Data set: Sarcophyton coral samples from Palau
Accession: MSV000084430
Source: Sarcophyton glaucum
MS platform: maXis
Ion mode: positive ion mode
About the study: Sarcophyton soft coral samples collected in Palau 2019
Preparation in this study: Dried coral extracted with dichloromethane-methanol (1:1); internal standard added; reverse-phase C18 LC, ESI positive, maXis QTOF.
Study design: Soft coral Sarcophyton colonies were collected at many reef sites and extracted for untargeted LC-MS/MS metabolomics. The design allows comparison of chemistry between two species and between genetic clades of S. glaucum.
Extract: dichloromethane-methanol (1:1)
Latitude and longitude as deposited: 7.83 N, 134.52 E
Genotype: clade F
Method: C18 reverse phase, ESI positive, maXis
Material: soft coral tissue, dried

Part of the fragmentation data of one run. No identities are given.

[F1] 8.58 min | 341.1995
322.2473 999
341.1994 917
339.1838 311
323.2512 245
159.0974 204
107.0588 144
135.0952 100
302.2363 83
324.2396 80
81.0403 79
126.0122 75
98.9864 73
197.1168 71
141.0353 62

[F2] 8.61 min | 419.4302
419.4302 999
349.3488 117
293.2853 89
363.3663 72
350.3543 27
364.3726 15
365.3708 12
416.3546 9
294.2864 9
417.2919 8
333.1607 8
263.2542 8
159.0969 7
233.0999 6

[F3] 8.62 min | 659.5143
534.4860 999
516.4753 891
262.2400 765
535.4878 427
517.4774 392
296.2481 199
263.2436 172
356.1864 90
486.4642 89
498.4651 83
536.4920 83
350.2969 71
278.2362 69
518.4797 65

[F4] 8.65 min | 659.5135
534.4857 999
516.4752 860
262.2398 770
535.4898 360
517.4785 329
296.2477 239
356.1878 177
263.2435 161
326.2106 88
486.4638 88
357.1937 79
536.4926 75
325.2049 75
518.4838 70

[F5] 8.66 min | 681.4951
681.4935 999
574.4783 816
556.4696 779
557.4695 431
575.4830 331
147.9915 288
129.9794 138
334.2042 133
679.4575 127
84.9997 118
576.4870 90
165.0705 71
333.1942 70
339.2437 58

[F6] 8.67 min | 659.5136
534.4859 999
516.4749 859
262.2399 816
535.4896 403
517.4777 332
296.2476 210
263.2430 177
486.4633 103
536.4935 73
498.4640 71
350.2971 70
356.1868 64
245.2131 61
518.4827 58

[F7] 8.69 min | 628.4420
628.4421 999
325.2042 512
327.2194 154
326.2080 129
625.4231 105
626.4227 86
339.1837 57
625.0397 44
328.2252 41
333.1953 29
341.2021 28
266.2355 27
504.4728 27
626.5413 22

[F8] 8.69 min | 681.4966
681.4968 999
556.4674 794
574.4808 786
557.4719 386
575.4807 339
147.9917 274
129.9789 115
85.0000 109
325.2058 102
339.2422 85
576.4915 82
679.4576 75
679.4357 66
558.4704 52

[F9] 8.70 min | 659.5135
534.4859 999
516.4753 944
262.2401 821
535.4897 408
517.4778 352
296.2471 214
263.2428 172
498.4615 87
486.4634 87
350.2973 78
518.4807 76
245.2123 69
536.4927 68
657.4324 60

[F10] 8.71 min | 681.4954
681.4947 999
574.4780 856
556.4674 851
575.4821 381
557.4707 377
147.9920 277
341.2005 267
129.9793 190
679.4517 141
678.5620 89
85.0003 83
339.2414 79
287.2233 72
343.2147 72

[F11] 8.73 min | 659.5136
534.4858 999
516.4745 869
262.2398 738
535.4894 402
517.4780 309
296.2471 173
263.2430 137
325.2039 97
486.4645 77
536.4926 75
498.4626 71
657.4350 69
518.4814 67
245.2131 63

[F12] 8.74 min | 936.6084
936.6062 999
566.5497 26
879.5810 17
283.0075 16
798.5394 10
184.0553 8
567.5477 7
774.5560 6
319.0993 6
880.5817 5
365.1079 5

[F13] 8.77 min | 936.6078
936.6079 999
566.5485 184
798.5329 108
879.5876 77
567.5538 70
328.1607 62
283.0068 58
796.5299 49
934.6542 42
881.5906 38
799.5402 37
934.6108 36
933.5517 35
679.5664 34

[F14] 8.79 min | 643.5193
518.4904 999
500.4788 870
262.2406 572
501.4825 376
519.4957 366
502.4930 279
280.2510 277
264.2549 267
341.1993 264
520.5051 259
641.4219 256
325.2049 224
640.5683 157
339.1836 155

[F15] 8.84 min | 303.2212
119.0611 999
107.0596 899
105.0435 791
93.0426 749
159.0958 678
145.0798 664
133.0782 660
135.0943 633
121.0766 629
173.1134 501
131.0618 448
95.0580 447
147.0947 341
109.0748 331

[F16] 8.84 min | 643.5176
518.4909 999
500.4792 987
262.2398 642
519.4927 346
501.4830 330
280.2506 268
502.4937 226
520.5035 180
341.1994 158
264.2554 139
263.2428 135
641.4198 130
339.1847 126
325.2054 106

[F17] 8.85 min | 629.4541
629.4537 999
325.2036 980
327.2192 356
627.4362 352
326.2083 193
626.4343 111
328.2233 71

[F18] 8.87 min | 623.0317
623.0312 999
540.0045 807
477.9853 322
558.0135 243
393.9637 170
475.9901 168
455.9824 160
415.9671 110
413.9709 109
541.0081 106
331.9446 78
351.9516 77
289.9333 51
457.9802 47

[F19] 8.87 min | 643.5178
518.4901 999
500.4795 980
262.2399 560
519.4932 380
501.4821 370
280.2511 247
520.5024 121
263.2431 118
502.4893 109
341.1990 69
334.3021 48
641.4185 48
625.5051 48
640.5677 48

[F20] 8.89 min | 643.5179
518.4901 999
500.4795 968
262.2398 676
501.4829 375
519.4938 374
280.2514 245
263.2432 129
520.4993 85
502.4877 67
281.2555 51
334.3006 46
245.2120 41

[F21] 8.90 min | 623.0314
623.0316 999
540.0031 751
477.9857 297
558.0135 256
475.9889 159
393.9634 153
455.9822 134
413.9708 105
415.9670 94
541.0047 76
331.9443 63
351.9514 60
457.9787 42
289.9319 42

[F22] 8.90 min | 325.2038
325.2055 999
133.0791 231
102.0625 176
282.3018 175
238.8708 167
147.1003 129
108.9781 125
126.0100 119
193.1631 115
213.1451 112
107.0606 109
184.8729 109
228.8732 106
220.8539 104

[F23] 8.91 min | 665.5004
665.4999 999
558.4835 930
147.9916 912
540.4729 857
559.4873 372
541.4751 357
129.9788 213
538.5164 206
539.5237 79
560.4882 76
300.2781 76
542.4803 72
663.4510 39

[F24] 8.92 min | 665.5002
665.4992 999
147.9916 985
558.4846 962
540.4727 930
559.4872 336
541.4760 311
538.5179 246
129.9797 151
539.5204 87
560.4915 77
357.0984 77
329.1031 71
300.2785 68
389.1280 62

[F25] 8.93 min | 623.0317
623.0317 999
540.0043 838
477.9857 298
558.0158 272
393.9640 174
475.9904 169
455.9828 154
413.9723 104
541.0068 103
415.9666 93
331.9447 84
262.2405 81
289.9307 58
457.9786 52

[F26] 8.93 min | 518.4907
500.4803 999
518.4870 477
280.2523 406
501.4839 370
262.2400 188
315.1458 79
281.2572 78
502.4920 72
81.0396 63
245.2124 57
95.0578 55
147.0945 52
334.3014 49
91.0272 46

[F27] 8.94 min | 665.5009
147.9916 999
665.4993 954
558.4848 910
540.4726 906
559.4865 381
541.4766 370
129.9791 198
538.5184 178
539.5222 82
542.4811 59
560.4914 54
329.1047 47
300.2805 45

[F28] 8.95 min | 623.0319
623.0317 999
540.0040 835
477.9853 360
558.0149 287
393.9654 182
475.9904 180
455.9836 178
413.9712 115
262.2395 110
541.0074 102
415.9662 95
331.9438 82
351.9521 77
457.9783 52

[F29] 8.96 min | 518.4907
500.4793 999
518.4898 443
501.4840 440
280.2506 412
262.2394 172
95.0574 127
281.2544 106
334.3005 105
256.2514 76
502.4829 70
81.0412 66
119.0617 62
105.0435 56
107.0575 54

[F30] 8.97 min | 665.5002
558.4846 999
147.9917 988
665.4989 968
540.4728 939
559.4891 412
541.4772 346
538.5165 172
129.9794 167
560.4907 74
542.4835 73
539.5223 72
300.2775 45

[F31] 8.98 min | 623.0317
623.0314 999
540.0037 776
477.9858 275
558.0140 237
393.9636 180
475.9907 153
455.9821 139
415.9667 96
331.9442 93
262.2400 92
413.9722 90
541.0068 66
351.9529 58
457.9786 44

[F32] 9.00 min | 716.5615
184.0547 999
262.2402 556
516.4753 139
263.2434 125
534.4859 102
185.0580 84
280.2511 73
716.5620 59
325.2635 55
250.2385 51
517.4808 49
696.5426 48
272.2455 47
518.4894 41

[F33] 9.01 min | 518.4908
500.4799 999
280.2515 448
501.4816 426
518.4905 334
262.2397 308
502.4865 114
281.2550 112
95.0580 93
91.0276 75
334.2995 60
245.2104 51
133.0773 49
119.0603 48
263.2402 46

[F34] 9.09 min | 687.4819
687.4828 999
169.9754 133
685.4412 75
684.6064 52
350.2993 41
325.2035 33
685.5251 32
383.2129 30
161.1136 29
151.9649 28
385.2291 24
341.2000 24
147.0942 23
369.1914 19

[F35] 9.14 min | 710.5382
710.5385 999
646.5390 306
708.1693 272
707.1708 224
454.2929 169
390.2903 167
647.5438 98
184.0556 41
455.2949 39
391.2997 29
707.4967 26
392.3053 24
648.5491 23
708.4932 20

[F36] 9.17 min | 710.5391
710.5374 999
646.5398 330
708.1702 314
707.1727 228
647.5424 155
390.2939 66
454.2888 64
184.0550 47
392.3050 46
648.5506 40
708.5178 39
403.1056 37
408.3030 29
707.4919 27

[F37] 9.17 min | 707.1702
707.1694 999
646.5402 787
647.5345 208
390.2921 176
704.4863 99
408.3038 98
704.5764 91
341.1966 89
454.2906 85
357.0613 74
392.3118 73
705.4775 73
648.5451 65
348.2647 55

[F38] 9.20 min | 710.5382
710.5370 999
646.5392 359
708.1717 200
647.5438 166
707.1693 137
454.2953 87
184.0543 69
390.2942 65
276.2548 64
708.5237 50
333.1996 50
361.2677 43
707.4977 36
392.3035 32

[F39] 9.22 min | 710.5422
710.5370 999
276.2562 376
646.5381 270
647.5425 139
277.2600 104
390.2931 91
454.2912 89
530.4919 87
708.5204 85
333.1969 79
708.1769 67
294.2650 58
707.1691 55
532.5031 45

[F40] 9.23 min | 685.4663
685.4663 999
369.1966 174
429.2190 74
682.5999 65
625.4429 50
370.1980 35
683.5985 25
430.2209 23
387.2083 23
626.4479 20
84.9990 13
329.2013 11
297.1783 9
385.2246 9

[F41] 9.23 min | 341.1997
341.1985 999
339.1874 258
105.0419 93
147.0924 83
107.0592 82
93.0420 72
328.2475 68
135.0573 64
131.0641 61
187.1274 59
181.9724 57

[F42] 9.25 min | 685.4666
685.4661 999
369.1964 178
429.2193 94
625.4450 56
370.2001 52
387.2080 25
626.4468 22
682.5975 21
430.2241 21
329.2022 15
683.6010 14
213.1123 12
297.1739 12

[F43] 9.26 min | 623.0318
623.0316 999
540.0038 802
477.9855 296
558.0157 241
393.9626 178
475.9902 169
455.9830 156
413.9715 111
415.9662 105
331.9441 93
541.0071 89
351.9516 77
457.9804 58
207.1577 51

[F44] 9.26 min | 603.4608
601.4423 999
297.1733 846
329.2006 827
197.0783 790
213.1117 774
279.1637 747
169.0805 562
603.4609 513
600.4296 394
195.0978 391
171.0961 385
185.0774 378
347.2157 318
245.1398 305

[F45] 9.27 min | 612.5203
612.5193 999
297.1951 237
84.9995 169
195.1564 65
177.1451 47
298.1988 40
357.1975 39
257.2341 35
144.0792 32
239.2226 32
609.4345 25
355.1799 22
359.2152 22
356.2718 21

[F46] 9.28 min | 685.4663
685.4661 999
369.1961 181
429.2199 87
682.5999 76
625.4431 60
683.6050 48
370.1990 33
430.2244 28
626.4460 25
350.2975 23
387.2056 20
84.9997 14
329.2012 13
383.2098 12

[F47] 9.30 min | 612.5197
612.5191 999
297.1949 244
84.9996 152
195.1575 82
177.1448 59
298.1982 57
355.1798 45
144.0806 43
357.1960 37
257.2341 36
239.2238 34
359.2158 27
325.2036 22
356.2756 21

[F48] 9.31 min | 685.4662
685.4664 999
369.1964 174
682.5950 108
429.2198 99
350.2950 56
683.6049 55
625.4442 52
370.2016 48
414.3008 31
626.4512 29
124.0181 28
430.2222 27
387.2086 26
683.4412 18

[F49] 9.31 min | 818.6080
759.5328 999
818.6075 704
760.5366 516
184.0550 380
635.5364 296
816.5953 249
146.9596 177
613.5549 174
636.5436 154
816.0598 107
761.5392 91
815.5612 91
86.0681 89
757.5175 81

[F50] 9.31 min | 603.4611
601.4719 999
601.4427 975
600.4617 599
600.4147 423
545.3810 270
225.0629 263
493.2761 195
133.0794 155
601.5436 142
345.2276 131
317.1643 112
213.1083 109
325.2008 103
207.0501 100

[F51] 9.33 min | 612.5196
612.5193 999
297.1953 228
84.9997 152
195.1567 70
177.1455 55
357.1938 54
355.1804 47
298.1982 46
257.2339 34
144.0791 31
239.2220 31
609.4245 27
610.4299 23
359.2123 21

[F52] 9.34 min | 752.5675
280.2514 999
257.2128 811
554.4934 748
274.2420 528
750.5492 527
613.5551 467
572.5057 379
361.2659 376
275.2242 359
555.4952 321
349.1905 318
376.3130 293
394.3260 255
184.0548 250

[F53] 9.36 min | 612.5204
612.5197 999
297.1944 266
84.9997 174
195.1564 81
177.1446 69
357.1956 47
257.2337 44
298.1994 43
144.0807 37
239.2227 37
359.2154 36
356.2724 34
610.4383 30
609.4127 27

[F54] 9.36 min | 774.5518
184.0548 999
774.5521 732
185.0576 63

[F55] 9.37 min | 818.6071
759.5335 999
818.6077 767
760.5361 555
184.0542 380
146.9591 285
635.5370 259
816.5979 232
636.5398 172
815.5729 146
613.5574 141
816.0643 120
761.5371 106
757.5120 83
86.0675 59

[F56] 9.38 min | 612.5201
612.5199 999
297.1949 246
84.9995 118
195.1574 70
177.1452 66
359.2109 60
298.1970 55
357.1966 47
257.2321 32
144.0794 30
239.2222 29
609.4337 27
356.2718 21
610.5060 21

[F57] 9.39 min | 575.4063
575.4052 999
323.1874 49
573.4459 36
572.4360 16
325.2045 11
319.2163 10
324.1901 8
317.1998 7
356.1874 5

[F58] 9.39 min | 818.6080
759.5325 999
818.6082 747
760.5328 502
184.0550 444
146.9599 291
635.5370 284
816.5966 214
815.5652 176
761.5397 151
636.5430 144
613.5568 141
816.0659 111
614.5593 89
757.5173 88

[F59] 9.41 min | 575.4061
575.4055 999
573.4465 147
323.1875 65
317.1992 30
325.2063 17
572.4396 14
324.1942 10
356.1880 9
95.0596 8
171.0973 8
105.0431 7
121.0760 7
157.0802 7
135.0928 6

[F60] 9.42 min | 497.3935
497.3927 999
181.0652 8
365.1615 7
309.0933 6
327.2205 6
366.1684 6
253.0277 6
343.2557 5

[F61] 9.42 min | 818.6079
759.5339 999
818.6077 764
184.0551 704
760.5349 496
146.9596 347
635.5358 235
816.6031 183
636.5475 160
761.5389 149
613.5569 146
497.3931 111
341.2007 104
815.5667 103
798.6020 76

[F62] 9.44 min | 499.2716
499.2729 999
497.3939 669
485.3301 33
497.2820 29
358.2015 28

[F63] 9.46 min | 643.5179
500.4799 999
518.4908 990
262.2401 679
501.4830 380
519.4943 354
280.2519 275
520.5021 159
502.4906 146
263.2434 118
264.2555 76
95.0578 59
641.4426 55
625.5067 48
640.4465 45

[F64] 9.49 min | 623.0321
623.0319 999
540.0043 729
477.9851 245
558.0152 199
475.9904 175
393.9651 168
455.9836 133
415.9666 104
413.9720 92
541.0071 70
351.9525 64
331.9433 62
289.9316 48
457.9774 37

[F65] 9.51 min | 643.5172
518.4915 999
500.4797 975
262.2395 681
519.4942 354
501.4827 342
280.2518 256
520.5045 191
502.4915 159
263.2422 144
641.4724 88
264.2563 81
503.4966 58
341.1979 56
640.4600 53

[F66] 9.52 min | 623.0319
623.0316 999
540.0043 721
477.9862 270
558.0149 243
475.9900 152
393.9635 142
455.9830 131
413.9708 100
415.9672 86
331.9438 82
541.0065 77
351.9527 67
457.9768 48
287.9363 38

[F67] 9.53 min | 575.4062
575.4059 999
323.1888 50
573.4430 50
572.4335 26
317.1995 18
324.1927 10
93.0420 7
135.0940 6
109.0760 5
179.0881 5

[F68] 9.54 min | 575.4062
575.4062 999
573.4459 62
323.1890 38
572.4351 25
573.3939 23
133.0781 10
324.1906 7
95.0567 7
317.2003 7
325.2033 7
159.0965 5
293.2025 5
199.1325 5
171.0980 5

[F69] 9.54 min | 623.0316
623.0329 999
540.0043 756
477.9858 284
558.0157 242
475.9904 179
393.9638 158
455.9829 142
415.9668 100
541.0062 90
413.9706 89
331.9438 81
351.9522 45
478.9814 45
289.9317 44

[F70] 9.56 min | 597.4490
597.4477 999
595.4319 550
341.1998 382
339.1835 147
342.2042 121
343.2160 98
594.4296 42
581.4553 34
340.1877 31
319.2182 30
344.2198 23

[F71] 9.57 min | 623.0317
623.0321 999
540.0043 871
477.9867 343
558.0165 287
393.9633 188
475.9881 180
455.9832 149
415.9667 139
413.9706 126
331.9457 110
541.0075 90
351.9509 73
457.9790 61
289.9319 43

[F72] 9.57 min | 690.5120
690.5113 999
438.2968 328
626.5113 243
374.2961 137
627.5161 120
439.3001 75
687.4789 46
440.2962 36
375.2963 27
688.4871 24
628.5224 20
376.3120 17

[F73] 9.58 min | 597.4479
597.4487 999
595.4326 646
341.1989 298
339.1843 122
343.2152 112
594.4215 73
342.2017 59
340.1864 30
344.2191 30

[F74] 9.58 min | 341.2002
341.1988 999
339.1826 298
204.0448 81
249.0982 70
169.0762 66
238.2360 60
149.0741 56
285.2065 55
299.1159 52
185.1141 52

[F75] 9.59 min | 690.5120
690.5118 999
438.2969 368
626.5124 323
374.2962 174
627.5165 117
439.2998 99
375.2990 47
687.4800 46
628.5173 33
440.2953 28
275.1867 26
688.4883 24
376.3104 19
152.0463 18

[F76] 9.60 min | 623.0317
623.0317 999
540.0040 810
477.9862 307
558.0146 263
393.9637 208
475.9886 184
455.9839 149
413.9713 110
415.9661 107
541.0081 104
331.9445 76
351.9518 66
289.9333 47
457.9795 41

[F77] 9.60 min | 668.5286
352.3130 999
416.3145 273
108.0226 239
353.3160 231
147.9928 149
558.4855 130
665.4988 120
666.5034 109
540.4723 94
666.5794 76
417.3176 73
334.3035 67
541.4730 56
261.1002 48

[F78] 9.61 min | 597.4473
597.4470 999
595.4325 924
341.1998 239
339.1845 203
343.2149 98
342.2050 75
594.4174 67
340.1909 47
323.1910 38

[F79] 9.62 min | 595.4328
595.4324 999
339.1847 362
341.2004 211
593.4156 136
340.1872 76
497.2760 34
343.2162 33
337.1682 31
342.2039 30
188.0629 25
323.1874 25
561.3748 16

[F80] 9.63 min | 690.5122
690.5114 999
626.5110 293
687.4837 278
438.2961 245
688.4850 193
374.2974 178
627.5109 78
439.2972 77
383.2107 43
440.2877 42
325.2635 38
628.5186 38
169.9748 36
165.0702 35

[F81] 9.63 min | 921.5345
625.2211 999
626.2247 445
643.2319 386
627.2201 367
645.2308 194
644.2324 160
305.9715 122
921.5325 113
903.5269 95
628.2245 91
642.2245 90
904.5311 69
593.1931 67
918.5397 66

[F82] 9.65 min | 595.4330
595.4327 999
339.1843 335
341.1997 169
340.1884 81
593.4186 66
337.1673 31
343.2158 28
342.2029 28
299.1900 26
592.6751 14

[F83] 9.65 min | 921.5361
625.2213 999
627.2220 390
643.2318 364
626.2254 356
645.2311 149
644.2330 129
921.5411 118
628.2216 110
903.5229 101
642.2249 99
305.9695 97
904.5292 79
593.1981 68
919.5496 54

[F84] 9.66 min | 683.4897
333.1966 999
301.1701 313
124.0183 281
334.2011 228
165.0702 200
273.1735 135
283.1584 133
432.3089 129
163.0552 124
177.0722 110
203.0906 104
151.0542 102
191.0896 74
681.4880 67

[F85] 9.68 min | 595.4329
595.4325 999
339.1845 357
341.1991 88
340.1872 76
593.4178 25

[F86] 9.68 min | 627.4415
627.4390 999
567.4376 119
624.0334 53
568.4412 46
373.2288 34
325.2037 32
323.1875 32
625.4383 25
624.5178 20
371.2143 20
327.2194 16
569.4448 14
625.5291 12
341.2000 10

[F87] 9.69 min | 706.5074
706.5075 999
454.2904 528
455.2945 161
355.1798 119
703.5020 115
704.5848 91
704.4977 73
456.2935 66
703.5580 66
645.4512 50
643.4785 50
161.1123 49
356.1776 37
359.2958 35

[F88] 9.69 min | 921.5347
625.2211 999
643.2322 377
626.2246 366
627.2202 330
644.2385 179
645.2308 136
921.5307 124
903.5225 102
628.2234 100
305.9694 94
642.2248 81
904.5261 81
593.1962 74
583.2081 56

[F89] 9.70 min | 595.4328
595.4332 999
339.1847 364
341.1992 147
593.4167 127
337.1688 102
340.1878 69
323.1885 33
338.1710 23
342.2044 18
343.2196 15
159.0567 15

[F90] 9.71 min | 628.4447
628.4490 999
567.4365 868
325.2047 583
568.4431 436
373.2263 319
625.4469 293
327.2198 260
626.5310 227
371.2128 221
626.4442 164
569.4464 159
326.2114 143
341.2000 90
339.1832 88

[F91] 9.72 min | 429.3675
165.0707 999
163.0922 269
427.2966 206
177.0699 186
191.0879 163
205.1050 153
429.3665 152
166.0755 138
121.0760 115
167.0498 95
139.0534 86
107.0592 80
219.1224 72
159.0963 70
